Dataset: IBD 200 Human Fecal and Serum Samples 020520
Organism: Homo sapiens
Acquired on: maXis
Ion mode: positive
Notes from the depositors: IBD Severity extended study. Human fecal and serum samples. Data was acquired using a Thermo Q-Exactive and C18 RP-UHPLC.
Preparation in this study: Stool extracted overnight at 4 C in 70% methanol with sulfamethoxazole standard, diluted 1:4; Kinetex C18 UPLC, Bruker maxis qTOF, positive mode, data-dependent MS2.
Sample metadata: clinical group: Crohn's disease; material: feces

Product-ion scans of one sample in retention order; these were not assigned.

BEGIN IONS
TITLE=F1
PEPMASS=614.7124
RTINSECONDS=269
89.058 61
102.066 20
124.078 22
133.083 100
144.074 42
146.091 16
155.096 16
166.087 42
177.108 68
188.099 28
199.121 13
210.112 19
221.134 26
232.126 14
END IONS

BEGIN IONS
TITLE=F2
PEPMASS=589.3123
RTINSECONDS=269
73.027 3
89.058 12
102.067 5
124.078 3
133.083 13
177.108 4
343.158 100
344.161 22
464.208 7
465.212 7
466.221 4
467.228 4
586.644 3
587.272 3
END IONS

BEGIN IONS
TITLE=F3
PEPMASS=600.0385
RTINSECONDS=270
89.058 63
102.066 18
124.078 28
133.083 100
144.074 40
146.091 15
155.096 18
166.087 47
177.109 56
188.100 25
199.120 11
210.112 21
221.134 22
232.124 10
END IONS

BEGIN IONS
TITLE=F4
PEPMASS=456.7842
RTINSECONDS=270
73.027 35
80.053 31
87.042 9
89.058 72
90.062 7
102.066 44
124.079 35
133.083 100
137.060 9
144.075 9
146.090 14
175.093 6
177.109 45
221.134 9
END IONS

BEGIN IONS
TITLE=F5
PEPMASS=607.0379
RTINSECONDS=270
80.053 8
87.043 8
89.058 54
102.065 28
124.078 30
131.068 7
133.084 100
144.074 12
146.091 19
155.096 21
166.086 12
177.108 53
188.100 11
221.134 14
END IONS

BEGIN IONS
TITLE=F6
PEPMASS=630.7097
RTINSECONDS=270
87.041 10
89.056 63
102.064 19
124.076 24
133.081 100
144.072 41
146.088 12
155.093 14
166.084 41
177.105 62
188.095 25
210.108 15
221.130 15
232.120 11
END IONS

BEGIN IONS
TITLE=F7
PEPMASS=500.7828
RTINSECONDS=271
73.026 12
80.051 12
89.056 76
102.064 28
124.076 23
133.081 100
144.071 50
146.088 17
166.083 34
177.105 55
188.095 24
210.107 14
221.129 23
499.247 22
END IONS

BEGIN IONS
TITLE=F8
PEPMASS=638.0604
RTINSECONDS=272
80.052 9
87.041 11
89.056 54
102.064 27
124.076 29
133.081 100
144.071 10
146.088 18
155.093 29
166.084 11
177.105 59
188.095 9
199.117 13
221.129 21
END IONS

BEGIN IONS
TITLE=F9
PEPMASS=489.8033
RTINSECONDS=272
73.026 16
80.051 24
87.041 9
89.056 79
102.063 42
124.076 38
133.080 100
144.071 16
146.088 12
155.093 17
166.083 10
177.105 51
188.096 9
221.130 9
END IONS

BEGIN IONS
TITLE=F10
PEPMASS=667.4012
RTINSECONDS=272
89.056 46
102.064 20
124.076 28
133.080 100
144.071 13
146.088 15
155.093 24
166.083 15
177.105 59
188.095 13
199.118 14
210.108 11
221.129 26
232.120 9
END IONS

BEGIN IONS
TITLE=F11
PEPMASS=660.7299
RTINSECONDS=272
89.056 43
102.064 16
124.076 22
133.080 100
144.072 38
146.087 16
155.093 16
166.083 45
177.105 60
188.097 32
199.118 12
210.107 24
221.129 28
232.120 17
END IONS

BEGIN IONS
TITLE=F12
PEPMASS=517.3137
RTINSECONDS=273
73.027 11
80.053 14
89.058 63
102.065 32
124.078 30
133.083 100
144.073 33
146.090 18
155.095 10
166.086 26
177.108 52
188.098 15
210.111 10
221.132 15
END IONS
